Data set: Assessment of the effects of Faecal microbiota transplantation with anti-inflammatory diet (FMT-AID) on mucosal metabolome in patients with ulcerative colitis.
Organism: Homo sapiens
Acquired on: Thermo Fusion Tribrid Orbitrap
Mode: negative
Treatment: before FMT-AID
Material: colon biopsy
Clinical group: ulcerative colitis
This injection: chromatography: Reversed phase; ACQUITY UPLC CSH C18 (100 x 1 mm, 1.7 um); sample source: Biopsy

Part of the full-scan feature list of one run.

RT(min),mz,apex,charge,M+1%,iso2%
8.01,214.1085,1.7e4,-,-,-
8.01,175.0975,1.7e4,-,-,-
8.01,332.1539,1.6e4,-,-,-
8.01,181.0142,9.2e3,-,-,-
8.04,227.0926,7.3e4,-,-,-
8.04,127.0763,4.4e4,-,-,-
8.04,168.0302,3.4e4,-,-,-
8.04,239.0537,1.8e4,-,-,-
8.04,92.0076,1.3e4,-,-,-
8.04,100.9350,1.1e4,-,-,-
8.04,770.3851,1.0e4,-,-,-
8.04,142.9750,6.2e3,-,-,-
8.07,269.1033,2.6e4,-,-,-
8.07,332.2808,2.6e4,-,-,-
8.07,197.0819,1.7e4,-,-,-
8.07,112.9990,1.5e4,-,-,-
8.07,229.1082,1.1e4,-,-,-
8.07,328.8898,6.2e3,-,-,-
8.07,268.8685,5.9e3,-,-,-
8.10,90.9943,4.5e4,-,-,-
8.10,322.1145,3.2e4,-,-,-
8.10,385.1619,3.0e4,-,-,-
8.10,217.1082,2.8e4,-,-,-
8.10,194.9058,2.5e4,-,-,-
8.10,809.4422,2.3e4,-,-,-
8.10,292.0829,1.7e4,-,-,-
8.10,254.9391,1.5e4,-,-,-
8.10,407.0071,1.5e4,-,-,-
8.10,237.0770,1.4e4,-,-,-
8.10,255.0876,1.3e4,-,-,-
8.10,468.2467,1.2e4,-,-,-
8.10,116.9313,8.7e3,-,-,-
8.10,288.9366,6.0e3,-,-,-
8.13,317.1144,5.2e4,1,16,-
8.13,828.4000,2.0e4,-,-,-
8.13,120.0123,1.5e4,-,-,-
8.13,136.8917,1.1e4,-,-,-
8.13,201.1033,1.1e4,-,-,-
8.13,377.1358,8.8e3,-,-,-
8.13,392.1830,7.6e3,-,-,-
8.13,153.0556,6.1e3,-,-,-
8.16,343.1400,7.8e4,1,18,-
8.16,172.9914,5.6e4,-,-,-
8.16,487.2413,4.3e4,-,-,-
8.16,659.7865,3.6e4,2,76,-
8.16,303.1386,2.1e4,-,-,-
8.16,279.0422,1.3e4,-,-,-
8.16,198.0408,1.0e4,-,-,-
8.19,369.2186,2.6e4,-,-,-
8.19,156.1029,2.4e4,-,-,-
8.19,290.1433,1.9e4,-,-,-
8.19,89.0259,1.4e4,-,-,-
8.19,267.5458,1.4e4,-,-,-
8.19,184.0437,1.4e4,-,-,-
8.19,297.1345,1.3e4,-,-,-
8.19,208.0544,8.8e3,-,-,-
8.19,247.0647,8.6e3,-,-,-
8.19,257.9191,7.0e3,-,-,-
8.22,373.1407,3.7e4,-,-,-
8.22,265.0720,1.0e4,-,-,-
8.22,268.0804,9.2e3,-,-,-
8.22,174.9812,6.1e3,-,-,-
8.25,91.0128,4.1e4,-,-,-
8.25,403.2339,1.2e4,-,-,-
8.25,183.0047,9.7e3,-,-,-
8.25,203.9949,8.2e3,-,-,-
8.25,266.1036,6.9e3,-,-,-
8.25,134.9217,6.7e3,-,-,-
8.25,104.9288,4.9e3,-,-,-
8.28,243.0334,2.7e4,-,-,-
8.28,453.2344,1.8e4,-,-,-
8.28,245.1396,1.7e4,-,-,-
8.28,190.0874,1.7e4,-,-,-
8.28,302.0649,9.0e3,-,-,-
8.28,222.9503,7.7e3,-,-,-
8.28,229.0119,7.1e3,-,-,-
8.31,329.0257,7.8e4,-,-,-
8.31,323.0087,7.6e4,-,-,-
8.31,278.0284,6.0e4,-,-,-
8.31,390.9962,3.4e4,-,-,-
8.31,149.0607,2.9e4,-,-,-
8.31,207.0299,2.4e4,-,-,-
8.31,189.1132,2.1e4,-,-,-
8.31,319.1301,1.5e4,-,-,-
8.31,91.0137,1.3e4,-,-,-
8.31,289.9343,9.3e3,-,-,-
8.31,210.0409,7.2e3,-,-,-
8.31,118.9924,5.6e3,-,-,-
8.34,150.0018,1.7e4,-,-,-
8.34,231.1239,1.5e4,-,-,-
8.34,251.0309,1.1e4,-,-,-
8.37,515.2184,4.3e4,-,-,-
8.37,400.1913,3.5e4,-,-,-
8.37,244.9717,1.8e4,-,-,-
8.37,268.9548,8.3e3,-,-,-
8.37,198.9226,7.5e3,-,-,-
8.37,345.1094,6.9e3,-,-,-
8.37,167.1077,6.9e3,-,-,-
8.37,112.0402,6.4e3,-,-,-
8.40,209.0795,9.0e4,-,-,-
8.40,355.1037,3.0e4,-,-,-
8.40,173.5384,2.5e4,-,-,-
8.40,277.0671,2.2e4,-,-,-
8.40,271.0502,1.9e4,-,-,-
8.40,191.0350,1.5e4,-,-,-
8.40,125.0970,1.5e4,-,-,-
8.40,266.5379,9.8e3,-,-,-
8.40,259.1189,6.9e3,-,-,-
8.40,166.9941,5.8e3,-,-,-
8.43,431.2289,4.2e4,-,-,-
8.43,237.1134,2.1e4,-,-,-
8.43,112.9990,1.8e4,-,-,-
8.43,216.1242,1.0e4,-,-,-
8.43,103.0035,9.7e3,-,-,-
8.43,255.1141,9.4e3,-,-,-
8.43,246.0625,8.8e3,-,-,-
8.43,112.9885,7.1e3,-,-,-
8.45,171.1026,8.6e4,-,-,-
8.45,381.1070,7.3e4,-,-,-
8.45,90.9945,3.4e4,-,-,-
8.45,814.3846,3.2e4,-,-,-
8.45,243.1239,2.8e4,-,-,-
8.45,213.0744,1.4e4,-,-,-
8.45,203.1289,1.3e4,-,-,-
8.45,443.0777,1.2e4,-,-,-
8.45,100.9351,9.4e3,-,-,-
8.45,116.9303,9.3e3,-,-,-
8.45,269.1396,9.2e3,-,-,-
8.45,196.0615,7.1e3,-,-,-
8.45,104.9288,7.0e3,-,-,-
8.48,772.3377,9.5e4,1,34,9
8.48,211.0976,2.5e4,-,-,-
8.48,258.0205,1.8e4,-,-,-
8.48,289.1295,1.7e4,-,-,-
8.48,317.1509,9.8e3,-,-,-
8.48,239.0927,8.9e3,-,-,-
8.48,259.0102,8.6e3,-,-,-
8.48,246.5768,8.3e3,-,-,-
8.48,275.8799,6.8e3,-,-,-
8.48,142.9961,6.6e3,-,-,-
8.48,283.1552,5.1e3,-,-,-
8.51,266.0362,4.1e4,-,-,-
8.51,185.0383,2.0e4,-,-,-
8.51,385.6652,1.4e4,-,-,-
8.51,262.0700,1.1e4,-,-,-
8.51,362.8755,6.6e3,-,-,-
8.51,85.0293,6.4e3,-,-,-
8.54,267.0440,5.7e4,-,-,-
8.54,162.0560,5.0e4,-,-,-
8.54,289.1658,4.7e4,-,-,-
8.54,177.0557,4.1e4,-,-,-
8.54,364.1251,3.4e4,-,-,-
8.54,267.1240,2.2e4,-,-,-
8.54,215.9218,1.5e4,-,-,-
8.54,112.9989,1.4e4,-,-,-
8.54,205.0870,9.3e3,-,-,-
8.54,794.3199,9.2e3,-,-,-
8.54,254.9171,7.3e3,-,-,-
8.54,153.0556,6.6e3,-,-,-
8.54,153.0031,6.5e3,-,-,-
8.57,360.2393,2.9e4,-,-,-
8.57,225.1133,1.6e4,-,-,-
8.57,386.2267,7.0e3,-,-,-
8.57,388.9692,6.1e3,-,-,-
8.57,223.0613,5.6e3,-,-,-
8.60,171.0121,3.8e4,-,-,-
8.60,185.0819,3.2e4,-,-,-
8.60,209.0949,2.1e4,-,-,-
8.60,155.0713,1.4e4,-,-,-
8.60,576.8640,1.4e4,-,-,-
8.60,253.9188,1.3e4,-,-,-
8.60,169.0142,1.0e4,-,-,-
8.60,240.0751,8.5e3,-,-,-
8.60,225.0170,7.6e3,-,-,-
8.60,196.9219,7.4e3,-,-,-
8.63,199.0976,3.2e4,-,-,-
8.63,294.9539,1.9e4,-,-,-
8.63,177.0404,1.7e4,-,-,-
8.63,273.1346,1.6e4,-,-,-
8.63,180.8996,1.3e4,-,-,-
8.63,188.9331,8.0e3,-,-,-
8.63,155.0349,7.3e3,-,-,-
8.66,202.9971,6.1e4,2,21,-
8.66,195.0663,4.5e4,-,-,-
8.66,154.9740,3.0e4,-,-,-
8.66,301.1196,2.8e4,-,-,-
8.66,129.9362,2.2e4,-,-,-
8.66,286.9699,1.1e4,-,-,-
8.66,319.1665,9.7e3,-,-,-
8.66,237.0617,8.2e3,-,-,-
8.69,178.0509,7.5e4,-,-,-
8.69,152.0352,6.1e4,-,-,-
8.69,258.9160,3.4e4,-,-,-
8.69,362.2187,2.6e4,-,-,-
8.69,189.9315,2.2e4,-,-,-
8.69,329.1145,2.1e4,-,-,-
8.69,387.0076,1.7e4,-,-,-
8.69,241.1083,1.3e4,-,-,-
8.69,102.9486,1.2e4,-,-,-
8.69,248.0726,8.0e3,-,-,-
